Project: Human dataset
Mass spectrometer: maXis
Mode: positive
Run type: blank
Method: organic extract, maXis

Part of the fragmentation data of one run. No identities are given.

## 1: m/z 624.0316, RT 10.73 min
strong (>30%): 622.029
medium (5-30%): 540.006
weak (<5%): 624.032 558.018 541.009 478.990 477.986 475.992 457.977 455.984 415.971 413.974 395.968 393.969 353.953 351.959 333.952 331.955 292.924 289.944 269.938 248.978

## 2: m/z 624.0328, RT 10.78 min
strong (>30%): 622.029
medium (5-30%): 624.032 540.004 477.989
weak (<5%): 558.018 541.008 478.986 475.992 457.982 455.988 416.953 415.971 413.976 393.970 353.955 351.960 349.962 331.952 311.948 289.944 287.942 248.980

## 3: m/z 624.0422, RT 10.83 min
strong (>30%): 622.036
medium (5-30%): 558.025 540.012 477.995
weak (<5%): 624.040 541.013 477.004 475.998 457.989 455.993 415.978 413.983 393.976 353.959 351.963 349.965 331.960 311.950 291.939 290.931 269.940 267.944

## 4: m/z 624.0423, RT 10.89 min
strong (>30%): 622.037
medium (5-30%): 540.012 477.995 393.974
weak (<5%): 624.043 558.021 541.013 476.000 457.989 456.994 455.994 415.977 413.982 351.967 331.956 292.924 291.942 290.933 289.947 287.954 269.939 212.914

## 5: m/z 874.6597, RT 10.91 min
strong (>30%): 691.658 690.656 689.650 687.635 184.076
medium (5-30%): 692.667 688.649 688.578 553.593 466.200 451.025 448.137 426.405 425.402 352.285 339.291 311.318 307.291 279.259 278.052 265.253 150.135

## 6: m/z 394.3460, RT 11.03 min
strong (>30%): 394.344
medium (5-30%): 351.250 303.224 247.092 230.860 215.059 199.004 189.006 187.027 184.981 176.981 171.021 170.997 167.016 155.031 154.023 152.997 149.024 142.025 134.099 132.985 97.064

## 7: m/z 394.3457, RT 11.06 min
strong (>30%): 394.345
medium (5-30%): 332.181 315.820 310.169 244.049 232.843 229.073 225.116 209.057 199.029 197.046 189.003 175.008 170.992 160.995 156.980 153.021 150.111 134.097 131.151 122.978 116.984

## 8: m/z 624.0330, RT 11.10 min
strong (>30%): 622.029
medium (5-30%): 558.015 540.005 477.992
weak (<5%): 624.032 559.012 541.010 478.988 475.993 457.981 455.990 415.973 413.975 411.974 393.971 353.952 351.958 333.945 331.953 289.942 269.940 125.992

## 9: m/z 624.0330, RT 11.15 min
strong (>30%): 622.029
medium (5-30%): 540.004
weak (<5%): 624.032 558.018 541.008 478.991 477.989 475.991 455.985 415.973 413.976 393.973 373.959 351.961 331.953 311.947 309.954 291.937 290.928 289.946 274.933 125.990

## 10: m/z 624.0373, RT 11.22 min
strong (>30%): 622.035
medium (5-30%): 540.011 477.993
weak (<5%): 624.041 622.139 558.021 541.014 476.000 455.992 415.978 413.979 395.970 393.974 351.960 331.957 311.951 290.928 289.946

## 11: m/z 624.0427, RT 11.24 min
strong (>30%): 622.038
medium (5-30%): 558.024 540.011 477.996
weak (<5%): 624.042 542.016 541.014 479.000 476.002 457.985 456.997 455.995 415.979 413.985 393.976 353.961 351.964 349.976 331.956 290.928 269.940 245.940

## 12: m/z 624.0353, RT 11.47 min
strong (>30%): 622.031
medium (5-30%): 540.007 477.990
weak (<5%): 624.032 602.024 558.017 541.012 475.996 455.989 416.952 415.972 413.980 411.984 393.970 353.956 333.947 331.955 329.960 292.920 289.942 245.938 125.992

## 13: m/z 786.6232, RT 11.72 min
strong (>30%): 605.543 339.284 184.071
medium (5-30%): 786.632 647.621 603.521 575.021 448.350 387.169 367.311 363.117 362.299 340.294 337.265 330.976 327.182 313.269 190.898 185.070 180.086 155.974 125.035

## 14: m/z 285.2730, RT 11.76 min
strong (>30%): 233.894 230.871 210.878 202.869 192.869 117.956 115.961
medium (5-30%): 235.891 234.897 232.865 228.892 220.861 217.890 215.883 206.966 194.863 193.871 161.131 116.968 104.030 103.069 98.964

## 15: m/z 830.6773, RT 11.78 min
strong (>30%): 184.070
medium (5-30%): 830.673 829.065 656.577 647.631 643.523 438.060 395.750 353.272 340.272 339.289 255.249 241.047 217.852 201.035 185.102 185.073 184.103 168.003 124.999 115.074 113.129

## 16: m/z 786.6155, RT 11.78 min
strong (>30%): 605.536 184.069
medium (5-30%): 647.616 645.606 632.761 606.536 603.519 449.347 395.347 340.287 339.281 339.082 325.212 313.272 310.726 308.275 267.266 265.252 188.146 182.956 149.132 109.100

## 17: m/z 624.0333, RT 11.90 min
strong (>30%): 622.026
medium (5-30%): 540.005
weak (<5%): 624.037 558.014 541.011 478.991 477.988 475.991 457.980 455.986 415.972 413.974 395.964 393.967 352.940 351.958 331.954 329.956 291.938 290.922 289.940 269.933

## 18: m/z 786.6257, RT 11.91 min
strong (>30%): 605.548 340.291 339.288 265.250 184.073
medium (5-30%): 647.627 646.617 606.549 605.437 506.348 477.800 448.076 337.271 325.257 313.270 308.312 262.053 225.879 201.050 141.166 129.136 111.116

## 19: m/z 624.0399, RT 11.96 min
strong (>30%): 622.035
medium (5-30%): 540.011 477.995
weak (<5%): 624.038 558.021 541.012 478.996 475.997 455.994 415.977 413.980 395.972 393.973 391.974 353.957 351.963 331.958 289.946 269.941 247.935 204.974 125.993

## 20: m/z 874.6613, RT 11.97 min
strong (>30%): 689.648
medium (5-30%): 872.768 691.675 690.651 689.745 689.150 687.640 438.385 425.404 352.300 333.357 265.255 212.102 184.073 175.157 165.163 163.143 149.129 135.115 113.103 108.024 95.088

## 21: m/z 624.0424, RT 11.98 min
strong (>30%): 622.038
medium (5-30%): 558.024 540.014 477.995
weak (<5%): 624.040 541.016 476.002 456.995 455.992 415.978 413.983 395.969 393.976 373.970 351.969 333.951 331.960 329.963 290.933 289.949 287.951 125.993

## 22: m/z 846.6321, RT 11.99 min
strong (>30%): 662.622 661.623 184.077
medium (5-30%): 843.758 704.662 703.669 664.637 663.628 659.622 484.826 428.156 396.944 364.305 352.287 339.291 338.158 284.819 265.253 228.070 185.082 177.074 104.110

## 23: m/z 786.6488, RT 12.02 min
strong (>30%): 605.561 184.076
medium (5-30%): 675.090 647.645 606.294 467.381 448.366 370.771 367.328 352.290 340.298 339.296 339.045 266.246 253.978 248.252 221.228 185.076 153.126 153.090 125.139 121.105

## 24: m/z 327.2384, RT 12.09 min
strong (>30%): 327.237
medium (5-30%): 285.279 267.099 253.207 233.905 232.866 231.868 230.894 229.895 228.896 225.892 222.868 220.916 217.893 215.897 192.878 187.224 171.127 165.125 126.974 117.965 71.003

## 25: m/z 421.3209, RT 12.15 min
strong (>30%): 421.322 365.254
medium (5-30%): 359.224 349.024 341.215 322.063 321.156 310.192 309.192 235.105 231.064 211.039 205.039 187.032 185.016 184.990 181.052 167.041 160.003 155.032 149.028 130.998

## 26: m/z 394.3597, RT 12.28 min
strong (>30%): 394.359
medium (5-30%): 347.231 199.008 184.988 181.053 171.000 159.002 149.029 137.138 134.100 93.070
weak (<5%): 392.218 292.813 257.117 240.252 207.220 200.032 160.996 150.031 140.000 116.988 106.068

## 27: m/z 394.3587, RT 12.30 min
strong (>30%): 394.359
medium (5-30%): 323.269 134.100
weak (<5%): 322.313 322.262 313.181 305.297 260.116 245.082 229.080 217.913 214.111 203.033 199.156 199.005 183.051 175.009 147.003 140.999 135.105 133.093 106.068

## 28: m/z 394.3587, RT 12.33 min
strong (>30%): 394.359
medium (5-30%): 134.101
weak (<5%): 325.266 324.275 323.268 322.261 281.219 149.027 135.103 133.094 106.069

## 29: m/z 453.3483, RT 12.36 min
strong (>30%): 187.040
medium (5-30%): 453.346 451.320 437.438 329.830 322.199 319.241 317.181 273.038 261.271 259.180 212.941 195.109 195.045 186.917 182.898 180.097 175.166 158.919 145.021 128.000 111.987

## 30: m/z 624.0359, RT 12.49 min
strong (>30%): 622.033
medium (5-30%): 558.020 540.009 477.993
weak (<5%): 624.041 541.010 475.996 457.984 455.991 415.976 413.981 395.969 393.972 373.968 353.959 351.960 333.950 331.956 329.963 291.941 290.929 287.947

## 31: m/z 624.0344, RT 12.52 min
strong (>30%): 622.030
medium (5-30%): 558.017 540.007 477.988
weak (<5%): 624.035 541.008 478.989 475.993 457.986 455.987 415.971 413.979 395.965 393.970 371.966 353.957 351.962 331.953 292.923 269.938 247.935 125.991

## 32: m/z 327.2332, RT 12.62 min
strong (>30%): 327.233
medium (5-30%): 325.211 313.149 287.238 245.925 239.773 233.902 227.114 222.866 215.886 210.889 201.135 194.878 186.221 165.117 148.026 124.090 115.966 110.069 107.060 103.078 97.102

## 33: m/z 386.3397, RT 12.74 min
strong (>30%): 386.338
medium (5-30%): 384.208 352.139 344.235 341.280 338.334 322.321 304.776 282.182 235.238 201.126 193.194 171.117 163.148 161.093 155.013 136.076 125.096 118.048 111.110 97.068 61.039

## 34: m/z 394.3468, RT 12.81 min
strong (>30%): 394.348
medium (5-30%): 392.199 384.921 379.210 356.130 323.259 322.256 313.213 300.197 281.201 257.078 245.072 184.898 167.037 164.185 164.098 160.084 150.102 150.034 135.098 106.068 95.089

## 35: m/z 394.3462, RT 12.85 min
strong (>30%): 394.347
medium (5-30%): 354.959 323.263 315.178 309.221 303.225 302.229 289.155 253.106 251.275 188.183 186.977 185.136 181.101 165.016 156.170 154.132 149.022 134.096 116.972 106.063 97.100

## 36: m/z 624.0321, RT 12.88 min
strong (>30%): 622.029
medium (5-30%): 540.006 477.987
weak (<5%): 624.034 559.013 558.015 541.012 475.993 457.980 455.988 415.975 413.976 393.973 353.957 351.963 349.965 331.955 309.948 291.938 274.931 269.935 267.947

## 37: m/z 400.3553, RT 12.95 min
strong (>30%): 400.354
medium (5-30%): 397.968 395.395 385.325 384.326 354.828 283.119 245.182 244.164 227.104 199.144 117.076
weak (<5%): 382.016 358.308 357.236 353.153 289.124 272.199 256.170 233.095 168.176 119.957

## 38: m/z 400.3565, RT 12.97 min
strong (>30%): 400.356
medium (5-30%): 384.325 357.120 355.158 354.364 317.947 287.198 284.261 282.117 275.136 231.217 228.222 213.060 207.030 202.129 173.057 172.128 147.041 147.012 143.082 119.952 110.095

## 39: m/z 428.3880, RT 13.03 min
strong (>30%): 428.387
medium (5-30%): 413.383 369.184 361.328 345.244 327.228 303.103 272.193 233.013 231.162 227.220 217.194 196.915 195.145 195.101 176.067 175.106 173.081 165.118 156.015 154.880 139.117

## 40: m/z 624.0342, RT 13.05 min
strong (>30%): 622.030
medium (5-30%): 540.007
weak (<5%): 624.036 558.021 541.012 477.989 475.994 457.983 455.989 415.974 413.975 393.971 352.024 351.962 331.952 291.938 289.945

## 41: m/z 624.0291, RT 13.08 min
strong (>30%): 622.026
medium (5-30%): 558.012 540.002 477.985 475.990 393.969
weak (<5%): 624.030 541.008 478.991 455.981 415.968 414.952 413.975 373.968 331.950 329.959 292.916 290.927 289.943 287.942 269.933 125.992

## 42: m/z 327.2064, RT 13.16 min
strong (>30%): 327.206
medium (5-30%): 325.185 325.144 296.030 284.198 274.253 256.241 245.908 234.885 230.868 222.964 207.102 196.076 186.206 185.080 183.100 160.894 155.896 146.057 139.058 124.083 63.039

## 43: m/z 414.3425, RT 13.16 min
strong (>30%): 414.343
medium (5-30%): 399.319 398.325 369.200 343.266 343.086 305.190 299.102 287.205 173.805 172.104 116.044
weak (<5%): 402.111 373.156 370.198 369.170 294.111 226.100 153.037 151.062 137.078 107.956

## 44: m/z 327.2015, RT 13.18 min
strong (>30%): 327.200
medium (5-30%): 325.187 321.132 281.136 256.244 243.870 241.060 233.883 230.844 218.866 216.868 213.077 202.850 201.147 192.859 186.207 161.007 150.006 149.014 148.071 124.072 100.948

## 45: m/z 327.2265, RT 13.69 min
strong (>30%): 327.226 186.219
medium (5-30%): 325.213 325.174 310.171 285.232 233.892 230.870 230.005 224.146 210.129 203.881 202.866 202.037 194.866 184.213 175.097 156.977 116.050 115.966 99.972 62.992

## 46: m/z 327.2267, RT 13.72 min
strong (>30%): 327.227
medium (5-30%): 325.211 281.151 247.250 245.895 231.905 230.141 215.138 207.126 195.185 188.149 187.217 186.220 184.202 165.065 160.969 158.959 149.096 149.023 148.090 143.938 116.979

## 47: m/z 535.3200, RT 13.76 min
strong (>30%): 535.322
medium (5-30%): 533.415 495.296 493.299 457.837 450.260 445.061 426.793 409.177 408.782 379.774 373.087 369.146 363.796 351.239 348.136 332.983 301.135 299.196 214.895 170.018 146.999

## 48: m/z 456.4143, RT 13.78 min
strong (>30%): 456.415
medium (5-30%): 454.343 417.187 417.039 365.200 363.337 340.291 340.163 331.099 322.243 321.236 317.069 315.182 315.033 303.214 286.733 271.093 244.164 219.047 216.922 157.111 154.091

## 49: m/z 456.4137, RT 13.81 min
strong (>30%): 456.415
medium (5-30%): 454.395 417.266 390.206 388.249 360.977 327.219 324.112 323.165 321.142 320.163 310.726 285.147 278.211 245.091 205.966 203.134 181.943 158.962 157.101 91.922 61.084

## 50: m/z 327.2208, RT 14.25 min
strong (>30%): 327.219
medium (5-30%): 325.205 287.183 271.042 269.187 263.142 257.137 256.157 253.893 245.875 233.887 230.854 220.860 215.879 215.023 191.019 190.901 186.218 184.204 170.793 158.956 133.096

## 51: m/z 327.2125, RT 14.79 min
strong (>30%): 327.213 186.212
medium (5-30%): 325.199 297.138 291.203 277.138 235.884 233.888 230.894 220.850 217.870 215.879 215.126 211.064 204.850 199.129 192.858 189.066 187.098 162.094 158.957 150.021

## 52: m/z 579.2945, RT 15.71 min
strong (>30%): 579.295
medium (5-30%): 577.203 535.215 532.262 513.167 493.176 489.136 423.502 416.986 373.194 330.149 328.202 327.187 214.070

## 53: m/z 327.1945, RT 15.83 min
strong (>30%): 327.197 233.873
medium (5-30%): 325.184 261.863 256.863 244.859 243.860 239.121 238.858 235.870 230.848 224.845 223.060 215.865 207.994 205.869 201.112 192.851 186.203 184.979 158.951 128.950

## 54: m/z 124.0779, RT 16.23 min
strong (>30%): 124.078
medium (5-30%): 122.087 121.074 116.036 109.069 108.057 107.052 106.055 96.071

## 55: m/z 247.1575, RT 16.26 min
strong (>30%): 124.082
medium (5-30%): 165.107 148.081 125.084 107.057
weak (<5%): 206.135 189.106 166.110 149.085 108.062

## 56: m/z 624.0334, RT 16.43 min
strong (>30%): 622.029
medium (5-30%): 540.006 477.989
weak (<5%): 624.032 558.017 541.007 478.980 475.994 455.987 415.969 414.969 413.976 395.962 393.970 351.958 331.954 311.944 290.929 274.933 269.935 245.937 125.991

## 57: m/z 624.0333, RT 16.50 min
strong (>30%): 622.029
medium (5-30%): 540.005 477.988
weak (<5%): 624.034 558.016 541.009 475.992 455.986 415.972 413.977 393.970 351.960 331.952 311.950 289.942

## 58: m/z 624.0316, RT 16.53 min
strong (>30%): 622.029
medium (5-30%): 558.015 540.005 477.988 393.969
weak (<5%): 624.033 622.125 541.008 475.993 457.980 455.987 415.973 413.978 395.965 351.958 331.953 329.956 311.946 289.944 269.936

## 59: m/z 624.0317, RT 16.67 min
strong (>30%): 622.028
medium (5-30%): 540.004
weak (<5%): 624.033 558.015 541.007 477.988 475.992 457.983 455.985 415.970 413.976 393.970 373.963 352.942 351.961 331.952 309.951 289.943 125.990
